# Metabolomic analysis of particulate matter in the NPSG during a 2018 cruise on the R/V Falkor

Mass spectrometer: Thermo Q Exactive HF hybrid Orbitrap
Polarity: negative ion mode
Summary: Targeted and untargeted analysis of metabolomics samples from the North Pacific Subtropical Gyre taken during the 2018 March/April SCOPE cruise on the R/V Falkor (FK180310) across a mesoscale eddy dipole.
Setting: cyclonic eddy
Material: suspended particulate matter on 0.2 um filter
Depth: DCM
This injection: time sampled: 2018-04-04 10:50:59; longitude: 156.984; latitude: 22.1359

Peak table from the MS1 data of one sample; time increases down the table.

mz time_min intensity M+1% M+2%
61.027 18.73 2.5e5 - -
256.236 18.73 1.4e5 - -
128.034 18.73 1.3e5 - -
135.982 18.73 1.2e5 - -
107.037 18.73 1.1e5 - -
67.029 18.74 1.9e5 - -
60.975 18.74 1.5e5 - -
157.086 18.74 1.0e5 - -
123.019 18.74 9.8e4 - -
166.054 18.77 1.1e5 - -
61.009 18.80 1.5e5 - -
165.078 18.82 1.2e5 - -
60.967 18.83 4.8e5 - -
60.978 18.83 1.7e5 - -
83.993 18.83 1.5e5 - -
116.019 18.83 1.0e5 - -
60.870 18.85 4.1e5 - -
130.040 18.88 7.2e5 - -
134.035 18.88 7.1e5 - -
175.062 18.88 5.2e5 - -
90.009 18.88 4.8e5 - -
107.043 18.88 4.3e5 - -
93.008 18.88 3.4e5 - -
210.078 18.88 2.0e5 - -
183.067 18.88 1.5e5 - -
151.062 18.88 1.2e5 - -
110.024 18.88 1.2e5 - -
256.947 18.88 1.2e5 - -
61.002 18.90 3.0e5 - -
193.073 18.90 1.1e5 - -
100.003 18.90 1.1e5 - -
173.977 18.93 9.5e4 - -
60.870 18.94 4.5e5 - -
61.027 18.96 2.1e5 - -
60.974 18.97 1.4e5 - -
103.988 18.97 1.0e5 - -
171.102 18.97 9.4e4 - -
102.988 18.99 5.2e5 - -
94.992 18.99 1.9e5 - -
61.008 18.99 1.8e5 - -
60.979 18.99 1.5e5 - -
84.027 18.99 9.6e4 - -
150.959 19.00 1.8e5 - -
277.130 19.00 1.2e5 - -
103.039 19.03 1.4e5 - -
156.000 19.03 1.1e5 - -
135.055 19.05 2.5e5 - -
178.062 19.05 2.3e5 - -
203.093 19.05 2.3e5 - -
225.089 19.05 1.8e5 - -
119.060 19.05 1.7e5 - -
191.093 19.05 1.5e5 - -
158.008 19.05 1.5e5 - -
215.093 19.05 1.4e5 - -
183.067 19.05 1.4e5 - -
169.051 19.05 1.3e5 - -
255.100 19.05 1.1e5 - -
147.030 19.05 9.7e4 - -
243.124 19.05 9.0e4 - -
115.039 19.08 3.0e5 - -
160.979 19.08 1.4e5 - -
165.078 19.08 1.2e5 - -
173.046 19.09 3.4e5 - -
94.913 19.09 3.3e5 - -
94.004 19.09 2.8e5 - -
76.987 19.09 1.8e5 - -
176.046 19.09 1.5e5 - -
135.030 19.09 1.4e5 - -
76.003 19.09 1.3e5 - -
243.100 19.12 1.2e5 - -
166.054 19.12 9.5e4 - -
107.037 19.14 1.0e5 - -
110.043 19.17 1.9e5 - -
348.870 19.17 1.4e5 - -
61.010 19.17 1.3e5 - -
179.057 19.17 1.2e5 - -
241.084 19.17 1.2e5 - -
60.016 19.17 9.9e4 - -
174.974 19.18 1.5e5 - -
164.082 19.20 1.4e5 - -
156.056 19.20 1.0e5 - -
60.957 19.23 2.9e5 - -
198.956 19.25 1.5e5 - -
256.237 19.25 9.4e4 - -
72.992 19.26 1.3e5 - -
98.024 19.28 4.4e5 - -
76.987 19.28 2.8e5 - -
84.008 19.28 2.1e5 - -
134.071 19.28 2.1e5 - -
188.954 19.28 1.7e5 - -
98.035 19.28 1.7e5 - -
100.003 19.28 1.4e5 - -
214.933 19.28 1.4e5 - -
100.039 19.28 1.4e5 - -
191.093 19.28 1.3e5 - -
128.034 19.28 1.2e5 - -
135.019 19.28 1.1e5 - -
129.018 19.28 1.0e5 - -
96.056 19.29 1.7e5 - -
172.976 19.31 4.8e5 - -
61.003 19.31 2.6e5 - -
173.977 19.31 1.5e5 - -
203.057 19.31 1.2e5 - -
115.029 19.31 9.9e4 - -
61.027 19.34 2.8e5 - -
129.030 19.34 9.7e4 - -
238.949 19.35 3.9e5 - -
280.906 19.35 1.9e5 - -
129.091 19.35 1.6e5 - -
114.985 19.37 4.1e5 - -
142.980 19.37 1.4e5 - -
95.979 19.38 1.2e5 - -
61.115 19.40 7.0e5 - -
196.935 19.40 4.5e5 - -
346.877 19.40 1.3e5 - -
161.046 19.41 3.4e5 - -
370.893 19.41 2.0e5 - -
61.010 19.41 1.9e5 - -
189.958 19.41 1.3e5 - -
142.962 19.43 4.0e5 - -
206.937 19.43 3.4e5 - -
240.946 19.43 1.4e5 - -
158.975 19.43 1.2e5 - -
171.067 19.44 6.9e5 - -
121.040 19.44 6.2e5 - -
186.078 19.44 4.5e5 - -
115.075 19.44 4.0e5 - -
202.073 19.44 3.8e5 - -
133.040 19.44 3.3e5 - -
198.078 19.44 3.0e5 - -
123.019 19.44 3.0e5 - -
139.050 19.44 2.6e5 - -
304.921 19.44 2.3e5 - -
174.067 19.44 2.0e5 - -
84.019 19.44 1.9e5 - -
151.050 19.44 1.9e5 - -
165.077 19.44 1.4e5 - -
204.089 19.44 1.3e5 - -
239.950 19.44 1.3e5 - -
185.082 19.44 1.3e5 - -
259.920 19.46 2.7e5 - -
239.923 19.46 2.6e5 - -
118.941 19.47 2.5e5 - -
333.880 19.47 2.2e5 - -
277.130 19.47 1.2e5 - -
93.008 19.49 7.1e5 - -
159.067 19.49 6.7e5 - -
97.040 19.49 5.7e5 - -
99.019 19.49 5.6e5 - -
149.046 19.49 5.5e5 - -
111.055 19.49 5.3e5 - -
152.046 19.49 4.9e5 - -
147.067 19.49 4.8e5 - -
189.078 19.49 4.8e5 - -
111.019 19.49 4.8e5 - -
137.035 19.49 4.8e5 - -
138.066 19.49 4.6e5 - -
69.008 19.49 4.3e5 - -
292.906 19.49 4.3e5 - -
164.046 19.49 4.2e5 - -
67.029 19.49 4.2e5 - -
140.046 19.49 4.2e5 - -
177.078 19.49 4.1e5 - -
146.035 19.49 4.1e5 - -
94.004 19.49 4.1e5 - -
75.008 19.49 4.0e5 - -
116.024 19.49 3.9e5 - -
187.062 19.49 3.9e5 - -
117.019 19.49 3.8e5 - -
138.030 19.49 3.8e5 - -
114.019 19.49 3.8e5 - -
96.008 19.49 3.7e5 - -
160.051 19.49 3.5e5 - -
173.083 19.49 3.4e5 - -
96.056 19.49 3.3e5 - -
216.089 19.49 3.3e5 - -
76.003 19.49 3.3e5 - -
150.030 19.49 3.2e5 - -
172.062 19.49 3.1e5 - -
94.029 19.49 3.1e5 - -
113.035 19.49 2.8e5 - -
96.911 19.49 2.8e5 - -
108.056 19.49 2.7e5 - -
201.078 19.49 2.7e5 - -
190.073 19.49 2.4e5 - -
160.062 19.49 2.4e5 - -
210.078 19.49 2.0e5 - -
193.073 19.49 2.0e5 - -
72.008 19.49 1.9e5 - -
60.974 19.49 1.8e5 - -
158.046 19.49 1.8e5 - -
176.046 19.49 1.8e5 - -
183.067 19.49 1.5e5 - -
274.925 19.49 1.5e5 - -
132.019 19.49 1.2e5 - -
219.088 19.49 1.1e5 - -
87.019 19.50 1.5e5 - -
76.958 19.50 1.3e5 - -
225.089 19.50 1.1e5 - -
182.923 19.52 2.9e5 - -
247.912 19.52 2.2e5 - -
300.894 19.52 1.9e5 - -
103.039 19.52 1.3e5 - -
198.924 19.52 9.2e4 - -
326.891 19.53 1.4e5 - -
208.953 19.55 4.0e5 - -
224.906 19.55 1.2e5 - -
293.905 19.55 1.2e5 - -
290.903 19.55 9.0e4 - -
484.836 19.56 3.7e5 - -
313.903 19.56 3.7e5 - -
251.919 19.56 2.9e5 - -
288.920 19.56 2.9e5 - -
101.035 19.56 2.0e5 - -
459.860 19.56 1.3e5 - -
345.888 19.58 3.4e5 - -
220.919 19.58 3.0e5 - -
606.781 19.58 1.5e5 - -
288.888 19.59 2.8e5 - -
353.877 19.59 2.1e5 - -
140.933 19.59 1.8e5 - -
61.998 19.59 1.7e5 - -
61.004 19.59 1.7e5 - -
85.028 19.59 1.3e5 - -
118.951 19.59 1.0e5 - -
180.926 19.61 6.4e5 - -
60.870 19.61 6.2e5 - -
286.891 19.61 5.1e5 - -
124.001 19.61 4.6e5 - -
439.845 19.61 2.2e5 - -
564.823 19.61 1.7e5 - -
314.918 19.62 3.3e5 - -
431.855 19.62 2.0e5 - -
418.852 19.62 1.8e5 - -
452.353 19.62 1.4e5 - -
486.855 19.62 1.2e5 - -
246.898 19.64 5.7e5 - -
74.961 19.64 4.1e5 - -
325.892 19.64 3.4e5 - -
365.885 19.64 2.5e5 - -
162.066 19.65 4.6e5 - -
590.803 19.65 4.2e5 - -
398.870 19.65 3.8e5 - -
119.024 19.65 3.7e5 - -
166.061 19.65 2.6e5 - -
146.072 19.65 2.5e5 - -
152.046 19.65 2.4e5 - -
274.926 19.65 2.0e5 - -
248.895 19.65 1.9e5 - -
89.023 19.65 1.8e5 - -
120.019 19.65 1.8e5 - -
442.868 19.65 1.8e5 - -
133.059 19.65 1.4e5 - -
354.860 19.65 1.3e5 - -
251.421 19.67 4.5e5 - -
842.724 19.67 1.8e5 - -
60.979 19.67 1.6e5 - -
81.014 19.67 1.6e5 - -
284.906 19.69 2.9e5 - -
110.043 19.69 1.9e5 - -
459.841 19.69 1.5e5 - -
238.913 19.70 2.5e5 - -
451.853 19.70 2.3e5 - -
716.789 19.70 2.0e5 - -
145.978 19.70 1.1e5 - -
352.863 19.73 5.1e5 - -
485.839 19.73 3.0e5 - -
406.859 19.73 2.3e5 - -
94.029 19.73 1.9e5 - -
134.071 19.73 1.6e5 - -
460.858 19.73 1.2e5 - -
248.946 19.74 2.2e5 - -
61.017 19.76 6.6e5 - -
537.823 19.76 3.3e5 - -
526.845 19.76 3.0e5 - -
220.950 19.76 2.7e5 - -
500.816 19.78 4.3e5 - -
61.027 19.78 2.9e5 - -
84.008 19.78 1.6e5 - -
622.297 19.78 1.6e5 - -
390.372 19.79 7.0e5 - -
270.917 19.79 2.9e5 - -
454.353 19.79 1.7e5 - -
304.902 19.81 5.8e5 - -
60.947 19.81 3.1e5 - -
392.855 19.81 2.8e5 - -
61.036 19.81 2.8e5 - -
545.812 19.81 2.3e5 - -
287.924 19.82 2.5e5 - -
842.724 19.82 2.3e5 - -
380.872 19.82 1.8e5 - -
641.826 19.82 1.8e5 - -
610.798 19.82 1.5e5 - -
315.902 19.82 1.5e5 - -
121.029 19.82 1.2e5 - -
621.794 19.83 6.4e5 - -
72.008 19.83 1.6e5 - -
368.872 19.83 1.5e5 - -
564.824 19.83 1.4e5 - -
598.795 19.83 1.3e5 - -
529.830 19.83 1.3e5 - -
486.855 19.85 2.3e5 - -
591.806 19.85 2.3e5 - -
365.375 19.85 2.0e5 - -
166.061 19.85 1.7e5 - -
459.860 19.85 1.6e5 - -
135.944 19.85 1.1e5 - -
434.844 19.87 5.8e5 - -
90.009 19.87 3.9e5 - -
116.024 19.87 2.8e5 - -
227.414 19.87 2.6e5 - -
144.056 19.87 2.6e5 - -
504.834 19.87 2.6e5 - -
202.073 19.87 2.5e5 - -
133.040 19.87 2.5e5 - -
157.015 19.87 1.9e5 - -
340.910 19.87 1.6e5 - -
129.091 19.87 1.4e5 - -
135.055 19.87 1.3e5 - -
60.870 19.88 5.9e5 - -
353.896 19.88 3.5e5 - -
258.910 19.88 3.0e5 - -
60.974 19.88 1.9e5 - -
239.930 19.89 3.0e5 - -
380.890 19.89 2.7e5 - -
458.859 19.91 7.0e5 - -
93.008 19.91 3.6e5 - -
747.789 19.91 2.2e5 - -
754.084 19.91 2.0e5 - -
772.246 19.91 2.0e5 - -
201.078 19.91 1.9e5 - -
629.782 19.91 1.8e5 - -
225.968 19.91 1.8e5 - -
61.010 19.91 1.7e5 - -
516.333 19.92 4.8e5 - -
557.816 19.92 2.2e5 - -
114.019 19.92 1.7e5 - -
354.892 19.94 4.0e5 - -
323.899 19.94 3.5e5 - -
866.714 19.94 2.9e5 - -
238.913 19.94 2.5e5 - -
580.815 19.94 1.9e5 - -
127.039 19.94 1.7e5 - -
486.836 19.94 1.3e5 - -
337.888 19.95 5.7e5 - -
525.833 19.95 2.8e5 - -
365.884 19.95 2.0e5 - -
557.842 19.95 1.9e5 - -
246.942 19.95 1.5e5 - -
61.017 19.97 3.9e5 - -
82.974 19.97 1.9e5 - -
599.833 19.97 1.8e5 - -
284.906 19.98 2.3e5 - -
146.071 19.98 2.2e5 - -
99.044 19.98 1.7e5 - -
139.050 19.98 1.3e5 - -
61.115 20.00 7.0e5 - -
549.319 20.00 5.4e5 - -
454.853 20.00 2.2e5 - -
708.267 20.00 2.0e5 - -
60.870 20.01 7.0e5 - -
523.819 20.01 6.9e5 - -
60.974 20.01 1.9e5 - -
257.931 20.01 1.4e5 - -
512.822 20.01 1.2e5 - -
186.972 20.03 1.3e5 - -
772.747 20.04 3.2e5 - -
622.296 20.04 2.8e5 - -
405.846 20.04 1.3e5 - -
458.831 20.07 3.1e5 - -
739.761 20.07 2.5e5 - -
683.817 20.07 2.4e5 - -
237.932 20.07 2.3e5 - -
211.953 20.07 1.9e5 - -
94.913 20.07 1.7e5 - -
423.866 20.07 1.5e5 - -
580.815 20.07 1.3e5 - -
439.856 20.09 3.4e5 - -
630.796 20.09 3.3e5 - -
648.769 20.09 2.1e5 - -
418.356 20.09 1.6e5 - -
644.293 20.09 1.6e5 - -
60.870 20.10 7.0e5 - -
852.709 20.12 3.1e5 - -
60.957 20.12 3.1e5 - -
675.780 20.12 2.6e5 - -
728.263 20.12 1.7e5 - -
598.797 20.12 1.7e5 - -
511.810 20.12 1.6e5 - -
72.008 20.12 1.6e5 - -
82.040 20.13 5.2e5 - -
772.245 20.13 2.6e5 - -
150.030 20.13 2.1e5 - -
75.993 20.13 2.0e5 - -
225.969 20.13 1.5e5 - -
134.035 20.15 7.3e5 - -
121.051 20.15 7.3e5 - -
163.062 20.15 6.3e5 - -
110.035 20.15 5.7e5 - -
133.051 20.15 5.2e5 - -
